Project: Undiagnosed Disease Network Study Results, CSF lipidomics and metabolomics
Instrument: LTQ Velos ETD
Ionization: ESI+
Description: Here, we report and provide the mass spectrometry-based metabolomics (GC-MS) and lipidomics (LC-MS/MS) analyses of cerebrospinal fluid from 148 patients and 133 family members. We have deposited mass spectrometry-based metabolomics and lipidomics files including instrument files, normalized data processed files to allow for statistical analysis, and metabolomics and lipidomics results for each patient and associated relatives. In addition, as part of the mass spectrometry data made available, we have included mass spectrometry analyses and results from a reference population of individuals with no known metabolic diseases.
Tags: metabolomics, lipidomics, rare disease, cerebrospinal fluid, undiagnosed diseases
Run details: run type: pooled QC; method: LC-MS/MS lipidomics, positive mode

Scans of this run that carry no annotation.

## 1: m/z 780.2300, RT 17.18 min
m/z (Th)  Rel. Int.
-------------------
184.0137  100
206.9845  6
223.0472  10
224.1205  2
225.0996  10
266.9429  5
269.0209  2
281.0353  4
282.0482  2
283.0510  3
297.0642  3
299.1183  4
341.1178  4
342.0394  2
343.0492  5
355.0985  18
356.0793  11
357.0203  18
371.0396  35
372.1730  18
373.1449  32
428.9801  11
430.0381  9
431.0276  21
445.0596  39
446.0545  22
447.0643  63
505.1600  4
519.1615  4
520.1789  3
521.1151  12
695.0879  3
719.8837  3
720.5441  7
721.5855  3
763.5714  2

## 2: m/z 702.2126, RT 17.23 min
m/z (Th)  Rel. Int.
-------------------
184.0724  26
227.2403  8
255.0617  7
269.1767  5
279.3061  5
385.2825  4
402.4299  5
503.3428  18
511.9171  4
524.2018  4
537.6967  4
559.1864  5
563.1855  7
570.4705  6
576.2468  4
579.0821  5
595.0034  100
614.4168  5
617.1196  11
618.2524  4
641.7352  13
642.3839  8
643.5269  9
644.4215  7
645.3300  4
646.7357  4
651.1744  9
658.3411  10
664.0613  6
665.6789  10
667.0325  52
669.0704  11
683.4738  17
684.5433  35
685.4768  66
686.6195  9

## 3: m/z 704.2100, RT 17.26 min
m/z (Th)  Rel. Int.
-------------------
184.1236  37
185.1578  15
228.1435  12
282.9256  10
313.1858  10
327.1443  12
385.3278  17
399.1744  11
476.2830  11
503.4475  10
565.1876  15
569.9495  20
581.0999  15
585.2849  10
589.1470  14
592.3019  18
595.0081  35
596.2482  60
597.1172  100
619.1638  19
622.1296  10
623.3171  10
628.5951  11
643.3137  20
644.1829  13
645.9290  23
646.8001  15
653.0681  14
660.3238  24
668.9839  99
669.6859  19
678.4660  12
685.5268  20
686.5007  46
687.5038  30
695.2852  26

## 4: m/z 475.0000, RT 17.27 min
m/z (Th)  Rel. Int.
-------------------
85.0899   43
99.0844   50
141.1280  62
149.0645  10
156.1047  10
167.0747  4
169.1713  38
192.9975  5
197.1217  6
209.0398  6
253.2625  7
287.2563  6
289.1594  100
302.3572  13
303.1990  58
307.1336  30
317.2969  46
321.2932  22
325.6850  8
335.2390  23
359.4447  9
377.0639  4
385.3128  5
390.0022  5
401.4052  8
415.0370  13
417.3507  6
418.3750  9
419.3543  32
430.9322  5
438.9849  8
456.2531  8
457.4199  41
458.9037  76
460.0281  25
466.4496  4

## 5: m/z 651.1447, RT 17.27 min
m/z (Th)  Rel. Int.
-------------------
147.0655  29
149.0448  79
167.0555  9
207.0321  13
209.0111  2
221.0842  100
225.0427  32
227.0235  1
239.0950  26
266.9987  11
281.0509  20
285.0096  17
295.1002  1
299.0612  13
324.9858  2
326.9651  3
341.0177  34
341.9927  1
344.9764  2
355.0697  25
359.0283  21
400.9845  68
415.0320  2
418.9950  15
429.0866  1
458.9681  2
475.0035  28
489.0520  2

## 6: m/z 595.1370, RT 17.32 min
m/z (Th)  Rel. Int.
-------------------
105.9424  19
148.8814  19
149.0451  33
161.1197  21
169.0990  21
197.1765  23
221.0821  29
386.1504  20
400.9869  33
401.9890  29
402.9808  100
421.0073  27

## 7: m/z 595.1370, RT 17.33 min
m/z (Th)  Rel. Int.
-------------------
221.1122  8
307.2598  4
328.2467  7
341.0598  6
365.2542  7
401.0391  13
402.0923  7
402.9697  11
409.0981  5
427.2782  4
465.3837  4
474.9792  34
477.3579  7
489.2500  13
490.1515  27
491.1544  39
492.1651  14
494.5068  5
507.2506  18
508.1783  5
510.1500  4
533.4647  6
534.8123  14
535.4284  12
537.3132  24
538.1411  4
549.5570  6
551.2411  6
556.9997  4
558.8643  10
563.0517  100
563.7908  6
576.6711  16
577.6070  31
579.0228  50
586.3570  19

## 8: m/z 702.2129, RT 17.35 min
m/z (Th)  Rel. Int.
-------------------
184.2094  14
205.2062  4
211.0176  3
371.0283  4
393.3557  4
397.3709  6
429.1186  3
431.3432  8
458.4111  3
469.3199  12
503.4562  5
546.3008  8
551.4109  3
561.4461  6
563.1963  3
571.6026  4
572.4450  3
578.7478  12
595.1006  100
595.7116  4
597.6855  11
607.3786  3
614.9107  9
643.0540  3
651.0729  21
652.2197  6
666.0114  13
667.2039  34
668.0481  5
675.2714  5
676.1417  12
684.2578  33
684.9296  8
685.5843  40
693.2669  8
693.9643  7

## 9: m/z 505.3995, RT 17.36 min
m/z (Th)  Rel. Int.
-------------------
125.1476  7
213.0841  9
237.1993  11
251.2448  7
267.0033  6
281.0569  13
282.0467  17
283.1491  13
329.3368  8
337.1468  10
349.3792  8
359.2894  7
364.6727  16
375.2860  9
385.2979  23
403.6729  9
404.7077  49
416.0714  8
417.2172  15
421.2380  13
429.2892  23
434.0279  6
441.7938  13
445.1100  44
446.1410  10
448.5309  11
449.2996  11
461.2212  9
462.0775  7
469.5608  11
470.2866  15
487.3282  83
488.2598  100
492.1554  8
496.2423  11
497.1262  74

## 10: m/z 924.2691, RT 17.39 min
m/z (Th)  Rel. Int.
-------------------
91.0792   1
146.9816  3
147.0654  5
149.0448  11
207.0320  5
221.0839  7
223.0635  13
225.0421  9
266.9988  19
268.9748  1
280.2142  1
281.0512  34
285.0096  27
297.0888  1
299.0615  17
306.1010  1
321.7809  1
324.9854  2
326.9657  2
341.0177  50
355.0696  100
359.0283  28
364.7154  1
371.1026  5
380.7845  1
400.9849  2
410.9948  1
415.0384  5
429.0887  9
537.6807  1
558.4551  2
582.0661  1
592.1523  1
681.4394  1
763.7925  1
909.9760  1

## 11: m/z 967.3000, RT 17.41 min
m/z (Th)  Rel. Int.
-------------------
341.1185  26
406.2288  17
505.9733  37
520.1428  22
521.9813  13
523.0751  25
545.1448  16
563.2852  26
583.1289  22
595.9682  20
631.2246  14
633.4540  17
647.1697  38
668.2787  13
681.5139  56
719.5474  19
740.4712  55
741.6501  86
743.0320  22
756.4376  61
757.4627  18
786.3046  19
799.4072  19
804.5906  15
825.5617  26
826.5326  50
839.3399  25
862.6826  30
882.4565  100
907.6870  37
908.4117  13
928.2623  45
931.5546  20
934.3355  32
949.4144  49
950.4170  38

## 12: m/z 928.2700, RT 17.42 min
m/z (Th)  Rel. Int.
-------------------
96.1201   10
119.9928  11
149.0450  30
266.9972  26
275.0490  11
276.7084  12
281.0504  30
282.0521  21
283.0483  29
285.0079  22
286.0101  16
287.0069  26
300.0623  15
301.0581  20
341.0169  25
342.0184  30
343.0145  33
346.1371  13
355.0698  71
356.0695  45
357.0672  100
358.0690  44
359.0398  21
361.0278  28
535.4024  12
656.0942  13
757.5156  13
764.1471  13
801.3078  12
876.9684  13
881.8292  12

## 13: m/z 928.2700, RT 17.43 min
m/z (Th)  Rel. Int.
-------------------
269.0461  2
283.2264  2
341.0903  2
342.1128  2
343.0494  4
355.0403  10
356.1047  7
357.0678  16
358.1141  5
359.1437  4
371.1474  6
372.0162  4
373.1380  8
374.2703  2
429.1461  13
430.1044  12
431.0878  22
432.0788  11
433.1157  8
445.1370  3
446.1176  3
447.2039  5
448.1649  3
449.1882  3
504.3394  2
505.1833  2
507.1320  2
521.2950  4
523.2137  2
579.3177  2
580.1981  2
653.2029  2
654.3370  3
655.1413  2
891.6157  6
893.0769  100

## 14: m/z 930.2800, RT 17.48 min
m/z (Th)  Rel. Int.
-------------------
431.1116  34
433.0938  25
894.7120  56
895.3439  100

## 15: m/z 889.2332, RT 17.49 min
m/z (Th)  Rel. Int.
-------------------
233.9246  4
341.0439  8
345.6800  6
352.3443  4
355.0572  13
429.1039  47
493.4528  4
504.4730  7
617.3268  3
648.3832  4
651.0230  5
681.6773  3
705.2160  2
724.5912  3
740.7243  6
741.7128  9
742.6606  3
744.6636  5
767.6202  3
794.8649  3
803.5767  16
804.5644  100
808.7256  5
816.5779  3
820.6703  4
825.8007  3
829.5381  11
830.5773  10
833.3526  5
845.1750  7
845.9624  4
851.0873  3
853.3459  4
870.9122  14
871.7375  13
877.9272  3

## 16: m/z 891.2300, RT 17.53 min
m/z (Th)  Rel. Int.
-------------------
355.1097  17
386.8880  9
429.2855  18
430.1927  21
431.1720  25
443.5000  11
479.0035  12
507.3805  10
527.6167  14
603.6099  8
607.5482  10
611.6767  14
621.5755  16
629.4882  10
669.5061  11
685.4425  11
721.2072  17
740.5457  22
751.5483  10
754.6830  10
756.6967  9
757.6540  19
792.4578  9
805.7592  100
806.8389  23
809.3278  10
817.9991  13
825.2230  9
825.9119  13
831.0748  9
831.8419  9
832.9187  34
835.5264  26
847.7592  34
865.5681  15
873.1151  13

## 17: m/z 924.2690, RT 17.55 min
m/z (Th)  Rel. Int.
-------------------
147.0647  6
149.0444  15
173.9312  3
181.1541  3
207.0327  6
221.0842  6
223.0636  17
225.0434  11
254.2091  3
266.9992  25
281.0512  38
285.0099  35
299.0617  26
315.8904  3
326.1823  3
331.8813  3
341.0180  55
344.9782  4
355.0698  100
359.0288  26
371.0999  5
393.6964  3
415.0340  5
429.0888  11
440.4648  3
476.8625  3
507.9418  3
597.7125  3
758.9645  3

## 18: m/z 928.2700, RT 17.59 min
m/z (Th)  Rel. Int.
-------------------
207.1115  2
267.9884  3
281.1120  3
282.9905  3
286.9663  2
341.0955  3
342.0459  4
343.1050  4
355.0745  11
356.0221  8
357.0292  18
358.0525  6
359.0947  3
371.1220  4
372.1498  4
373.2471  9
374.0502  3
429.1196  10
430.0494  17
431.0916  30
432.0189  12
433.0970  9
446.1086  3
447.1330  8
448.0841  4
449.1261  6
505.2566  8
506.1086  3
521.1320  2
653.2385  2
654.4302  5
655.3000  2
877.3069  2
891.3579  3
892.4208  22
893.2305  100

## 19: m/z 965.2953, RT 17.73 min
m/z (Th)  Rel. Int.
-------------------
413.2742  14
435.3657  13
504.0023  12
634.3274  10
635.6193  13
725.4776  22
746.2890  20
835.2686  10
837.0893  11
851.6032  13
863.4968  13
873.6047  17
875.4673  10
877.0419  22
878.0868  12
879.7546  36
880.5248  20
888.9097  14
902.0785  15
904.7033  32
905.5840  26
906.7100  23
907.5126  36
920.3298  19
928.5718  22
929.6066  30
930.3317  10
933.7339  11
936.3209  14
941.6853  20
942.6185  27
945.5908  11
946.5397  20
947.6014  100
948.6731  58
956.3632  12

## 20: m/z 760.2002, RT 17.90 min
m/z (Th)  Rel. Int.
-------------------
147.0651  1
149.0448  4
207.0322  6
209.0120  1
223.0637  43
225.0427  14
266.9990  15
281.0511  51
285.0096  24
297.0824  4
299.0614  29
339.0388  1
341.0179  17
355.0696  100
359.0284  10
371.1013  5
415.0376  2
429.0886  10

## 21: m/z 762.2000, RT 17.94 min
m/z (Th)  Rel. Int.
-------------------
149.0445  7
184.0732  10
207.0322  12
223.0638  63
224.0642  13
225.0457  22
226.0435  5
227.0390  4
266.9988  16
268.0000  8
268.9950  8
281.0510  59
282.0515  19
283.0482  29
285.0096  26
286.0098  12
287.0066  13
297.0853  3
299.0610  33
300.0635  12
301.0595  16
341.0172  13
342.0189  7
343.0163  16
355.0698  100
356.0705  52
357.0676  88
359.0272  10
360.0256  4
361.0266  9
371.1016  4
373.1026  4
429.0897  6
430.0856  6
431.0875  12
734.2407  2

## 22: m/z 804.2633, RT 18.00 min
m/z (Th)  Rel. Int.
-------------------
101.9798  13
104.1064  17
110.9185  13
112.9976  12
146.9818  82
184.0737  99
221.0856  14
224.0354  11
246.2765  13
266.9998  15
281.0513  25
282.0421  21
285.0110  28
287.7993  14
299.0617  31
341.0171  29
355.0693  67
358.0922  14
359.0273  21
444.2187  20
450.2975  74
478.3281  100
502.5011  19
520.5187  15
523.4733  87
548.2697  21
576.2968  42
599.5110  24
616.7360  12
621.4866  68
625.2870  13
682.4493  21
685.4104  53
689.1168  13
744.4855  97
745.4727  17

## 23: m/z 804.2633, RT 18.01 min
m/z (Th)  Rel. Int.
-------------------
267.0883  1
281.0672  13
297.0751  2
298.9818  4
341.0913  2
355.0540  14
371.0583  12
429.0936  28
445.0686  13
450.3084  4
478.4011  3
502.4636  4
503.1027  63
519.1072  10
523.4990  1
548.3151  1
576.3292  3
621.5970  2
724.7018  2
725.3030  2
739.4937  6
741.0906  100
744.5369  14
745.5046  18
769.1506  4
786.7056  2

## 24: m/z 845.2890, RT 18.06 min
m/z (Th)  Rel. Int.
-------------------
264.2809  5
265.2387  2
282.2639  1
326.0982  1
367.2215  2
502.5803  8
503.5547  4
504.8314  2
505.6592  2
520.4413  5
521.4031  3
548.8563  1
623.3345  1
661.5205  5
662.4653  6
682.6988  2
683.6041  1
696.6790  2
725.5436  100
726.5664  5
727.5578  2
729.5200  4
742.2779  1
757.0468  2
778.6270  2
785.4136  96
786.4285  77
809.5388  1
813.3762  2
826.9339  2
827.7134  2
828.6273  4
829.7050  1

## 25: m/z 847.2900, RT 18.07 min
m/z (Th)  Rel. Int.
-------------------
264.3094  15
389.1945  10
416.9387  8
431.4500  16
437.1196  9
503.5095  9
504.5541  9
512.6021  9
518.1693  7
521.5751  8
558.5874  15
657.4756  12
663.5878  31
664.5549  22
666.5175  10
684.1006  14
701.4301  12
721.6502  10
725.6368  68
726.7642  100
727.6457  100
728.4993  11
729.5702  11
737.1823  10
743.4434  10
744.5407  10
754.7062  8
758.7461  14
772.6119  10
787.0197  83
787.6674  83
788.6072  66
789.3989  14
794.5384  11
805.0388  14
811.3740  27

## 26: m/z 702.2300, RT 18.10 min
m/z (Th)  Rel. Int.
-------------------
121.9388  2
149.0450  7
207.0315  3
223.0635  25
224.0659  3
225.0572  10
266.9984  10
267.9976  3
268.9947  4
281.0511  26
282.0517  11
283.0480  17
285.0096  16
286.0094  5
287.0078  10
297.0822  5
298.0848  4
299.0602  17
300.0628  6
301.0577  8
341.0175  21
342.0184  13
343.0157  24
355.0695  91
356.0701  46
357.0677  100
359.0286  11
360.0287  8
361.0262  13
371.1018  9
372.0970  3
373.1004  11
429.0885  8
430.0917  8
431.0863  20
628.5203  2

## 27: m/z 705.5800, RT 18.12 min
m/z (Th)  Rel. Int.
-------------------
124.9997  2
184.0733  100
185.0769  25
186.0776  10

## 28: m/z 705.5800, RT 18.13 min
m/z (Th)  Rel. Int.
-------------------
184.0074  100
185.0421  26
186.0302  10
686.6160  5
687.5862  11

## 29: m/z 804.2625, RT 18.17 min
m/z (Th)  Rel. Int.
-------------------
281.0504  39
285.0145  33
286.7221  20
297.1757  19
299.0569  25
341.0169  44
355.0683  81
376.2679  23
414.1914  27
436.5184  22
444.2185  100
445.2224  26
450.3363  24
457.2891  22
490.8816  21
502.5011  49
520.5063  89
532.1381  19
585.8120  23
652.4325  22
682.4472  98
745.4476  79

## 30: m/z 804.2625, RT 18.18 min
m/z (Th)  Rel. Int.
-------------------
208.9808  1
267.0619  1
281.0591  14
284.9709  2
297.1581  1
299.1795  3
341.0132  5
355.0331  12
371.1134  11
429.0413  34
445.1102  13
503.0474  69
519.0939  9
593.1292  2
682.5416  4
683.4294  1
724.9232  5
725.6592  2
726.4686  2
738.8405  1
740.1671  13
741.1444  100
743.6225  1
744.5752  5
745.5815  22
754.1503  1
769.0820  3
774.9979  1
777.6234  2
778.7256  1
779.5396  2
786.4961  4
787.7114  1
788.6779  1
